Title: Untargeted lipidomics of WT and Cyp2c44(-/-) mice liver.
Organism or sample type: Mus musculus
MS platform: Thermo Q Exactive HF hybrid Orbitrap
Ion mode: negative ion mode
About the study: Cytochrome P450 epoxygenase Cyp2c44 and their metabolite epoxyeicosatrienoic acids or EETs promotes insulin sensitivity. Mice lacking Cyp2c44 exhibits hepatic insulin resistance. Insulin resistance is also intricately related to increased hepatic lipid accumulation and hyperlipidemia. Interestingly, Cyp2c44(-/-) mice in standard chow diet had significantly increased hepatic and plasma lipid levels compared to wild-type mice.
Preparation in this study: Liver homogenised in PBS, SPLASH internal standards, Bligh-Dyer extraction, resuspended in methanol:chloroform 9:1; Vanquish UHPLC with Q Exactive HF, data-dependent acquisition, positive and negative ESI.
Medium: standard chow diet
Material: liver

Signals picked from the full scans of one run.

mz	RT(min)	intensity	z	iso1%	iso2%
250.145	4.28	7.3e5	1	16	-
524.497	4.28	3.5e5	-	-	-
1562.943	4.28	2.2e5	1	101	-
1544.897	4.28	1.9e5	-	-	-
293.180	4.28	1.7e5	-	-	-
1001.564	4.30	8.3e5	1	53	-
521.309	4.30	3.6e5	-	-	-
497.510	4.30	2.4e5	-	-	-
503.071	4.30	2.3e5	-	-	-
300.964	4.30	1.6e5	-	-	-
600.204	4.30	1.4e5	-	-	-
624.202	4.30	1.3e5	-	-	-
345.244	4.32	1.3e6	1	25	-
321.244	4.32	9.5e5	1	21	-
592.265	4.32	5.8e5	1	28	-
568.265	4.32	3.7e5	1	28	-
497.349	4.32	2.6e5	1	27	-
385.297	4.32	2.1e5	-	-	-
492.334	4.32	1.9e5	-	-	-
385.260	4.32	1.7e5	-	-	-
489.276	4.32	1.4e5	-	-	-
387.218	4.32	1.3e5	-	-	-
459.224	4.32	1.2e5	-	-	-
662.951	4.34	2.9e5	-	-	-
499.307	4.34	1.4e5	-	-	-
359.223	4.36	3.1e5	-	-	-
1068.614	4.36	1.9e5	-	-	-
423.312	4.36	1.6e5	-	-	-
504.333	4.36	1.6e5	-	-	-
977.564	4.36	1.5e5	-	-	-
553.375	4.36	1.2e5	-	-	-
395.317	4.37	3.3e5	-	-	-
528.309	4.37	1.9e5	-	-	-
369.301	4.39	1.1e6	1	29	-
293.213	4.39	6.7e5	-	-	-
656.318	4.39	3.1e5	1	33	-
578.302	4.39	1.7e5	-	-	-
279.233	4.41	7.0e5	1	21	-
430.318	4.41	5.6e5	1	27	-
371.260	4.41	4.9e5	1	27	-
544.266	4.41	4.0e5	1	25	-
953.565	4.41	3.1e5	-	-	-
325.239	4.41	2.0e5	-	-	-
467.317	4.41	1.5e5	-	-	-
621.304	4.41	1.4e5	-	-	-
335.224	4.41	1.1e5	-	-	-
311.260	4.43	5.1e5	1	22	-
381.302	4.43	4.4e5	1	26	-
493.264	4.43	3.5e5	1	32	-
552.274	4.43	2.0e5	-	-	-
317.213	4.47	4.0e5	1	21	-
371.317	4.47	2.3e5	-	-	-
620.261	4.47	1.3e5	-	-	-
411.312	4.49	7.7e5	1	31	-
469.354	4.49	5.4e5	1	36	-
568.265	4.49	3.2e5	1	30	-
355.250	4.49	1.5e5	-	-	-
1027.580	4.49	1.4e5	-	-	-
1019.612	4.51	1.1e6	1	58	-
412.253	4.51	5.2e5	1	30	-
243.197	4.51	4.7e5	1	16	-
379.286	4.51	3.7e5	1	27	-
1001.564	4.51	2.8e5	-	-	-
458.237	4.51	1.1e5	-	-	-
1083.664	4.53	8.2e5	1	62	-
632.318	4.53	6.6e5	1	29	-
504.310	4.53	3.7e5	1	33	-
554.303	4.53	3.2e5	1	27	30
313.276	4.53	1.9e5	1	28	-
441.323	4.55	4.6e5	1	29	-
552.332	4.55	4.2e5	-	-	-
407.292	4.55	2.5e5	-	-	-
471.349	4.57	1.9e5	-	-	-
571.289	4.59	9.9e5	1	31	8
341.270	4.59	1.9e5	-	-	-
527.359	4.59	1.7e5	1	36	-
496.269	4.61	5.4e5	1	26	-
542.348	4.61	1.1e5	-	-	-
313.239	4.63	5.9e5	1	21	-
345.244	4.63	3.7e5	1	26	-
528.274	4.63	2.3e5	-	-	-
409.297	4.63	1.6e5	-	-	-
414.266	4.63	1.1e5	-	-	-
434.237	4.65	6.1e5	1	25	-
544.267	4.65	3.7e5	1	29	-
371.260	4.67	2.4e5	1	30	-
392.293	4.67	2.3e5	1	24	-
293.213	4.69	9.3e5	1	21	-
425.328	4.69	9.1e5	-	-	-
462.270	4.69	1.1e5	-	-	-
438.263	4.71	6.5e5	1	24	-
317.213	4.71	5.8e5	1	25	-
658.334	4.71	5.1e5	1	35	-
1135.696	4.71	3.2e5	-	-	-
580.319	4.71	2.5e5	-	-	-
530.324	4.71	1.4e5	-	-	-
341.213	4.73	9.7e5	1	24	-
347.260	4.73	4.9e5	1	24	-
493.297	4.73	3.1e5	1	28	-
257.213	4.73	2.9e5	-	-	-
406.273	4.73	1.8e5	-	-	-
369.266	4.75	1.7e5	-	-	-
461.268	4.77	1.4e5	-	-	-
299.260	4.79	3.7e5	1	21	-
552.332	4.83	1.2e6	1	35	-
339.201	4.83	6.5e5	1	26	10
469.333	4.83	3.3e5	-	-	-
225.013	4.83	1.2e5	-	-	-
640.363	4.85	5.0e5	1	31	-
597.305	4.85	4.8e5	1	36	-
323.260	4.85	4.6e5	1	21	-
570.282	4.85	1.8e5	1	34	-
522.284	4.85	1.6e5	1	34	-
366.266	4.87	2.3e5	-	-	-
339.255	4.87	1.4e5	-	-	-
445.273	4.87	1.1e5	-	-	-
341.213	4.89	9.9e5	1	25	-
381.302	4.89	5.0e5	1	23	-
248.961	4.89	1.3e5	-	-	-
578.347	4.89	1.2e5	1	47	-
509.289	4.91	9.4e5	1	26	7
506.289	4.91	6.1e5	1	30	-
428.281	4.91	1.9e5	1	42	-
337.207	4.91	1.8e5	-	-	-
535.294	4.91	1.5e5	-	-	-
483.274	4.93	9.0e5	1	26	-
658.334	4.93	1.7e5	-	-	-
554.345	4.93	1.6e5	-	-	-
464.279	4.95	1.2e6	1	24	-
373.275	4.95	6.1e5	1	28	-
271.228	4.95	3.5e5	1	20	-
438.269	4.95	2.8e5	1	30	-
373.166	4.95	1.7e5	-	-	-
479.338	4.95	1.7e5	-	-	-
608.318	4.97	5.3e5	1	30	-
614.346	4.97	4.9e5	1	33	-
490.297	4.97	4.7e5	1	33	-
264.161	4.97	4.2e5	1	18	-
480.274	4.97	2.9e5	-	-	-
347.260	4.97	2.5e5	1	33	-
384.255	4.99	5.6e5	1	30	-
552.310	4.99	2.7e5	-	-	-
418.308	4.99	2.6e5	1	25	-
530.303	4.99	2.5e5	-	-	-
480.310	4.99	2.3e5	-	-	-
590.312	4.99	2.1e5	1	29	-
393.302	4.99	1.4e5	-	-	-
321.244	5.01	2.8e5	1	23	-
451.344	5.03	3.2e5	1	32	-
798.443	5.03	1.8e5	1	47	-
784.427	5.05	2.2e5	1	41	-
539.322	5.05	1.5e5	-	-	-
954.447	5.05	1.1e5	1	53	-
444.334	5.07	7.3e5	1	25	-
339.201	5.07	2.4e5	-	-	-
526.295	5.09	9.6e5	1	30	-
392.264	5.11	2.7e5	1	26	-
423.349	5.11	1.7e5	-	-	-
664.384	5.11	1.2e5	-	-	-
397.333	5.13	1.4e6	1	28	-
509.289	5.13	2.9e5	-	-	-
520.266	5.13	2.7e5	-	-	-
337.276	5.13	1.6e5	-	-	-
511.327	5.13	1.3e5	-	-	-
768.395	5.13	1.1e5	-	-	-
616.361	5.15	1.2e6	1	34	-
343.229	5.15	4.6e5	-	-	-
696.373	5.15	4.3e5	1	33	-
614.330	5.15	1.2e5	-	-	-
383.281	5.17	3.8e5	1	26	-
380.281	5.17	3.6e5	-	-	-
506.289	5.17	1.7e5	-	-	-
572.384	5.17	1.3e5	-	-	-
1087.695	5.19	9.2e5	1	58	-
634.334	5.19	6.6e5	1	28	-
442.297	5.19	6.2e5	-	-	-
594.341	5.19	4.0e5	-	-	-
556.318	5.19	3.5e5	1	37	-
1010.511	5.19	2.0e5	1	52	-
325.276	5.19	1.4e5	-	-	-
416.281	5.21	8.6e5	1	29	-
506.325	5.21	3.5e5	-	-	-
383.293	5.21	1.7e5	-	-	-
1557.012	5.22	6.7e5	-	-	-
319.228	5.22	3.1e5	-	-	-
282.252	5.22	1.3e5	-	-	-
540.088	5.24	9.8e5	1	27	-
544.478	5.24	4.5e5	-	-	-
489.250	5.24	3.6e5	-	-	-
510.285	5.24	2.8e5	-	-	-
258.916	5.24	2.4e5	-	-	-
584.355	5.24	1.9e5	-	-	-
487.291	5.24	1.5e5	-	-	-
655.478	5.24	1.5e5	-	-	-
612.352	5.24	1.2e5	-	-	-
336.255	5.26	8.7e5	-	-	-
540.112	5.26	7.6e5	-	-	-
965.682	5.26	4.3e5	1	57	-
1103.651	5.26	2.5e5	1	61	-
1025.635	5.26	1.7e5	-	-	-
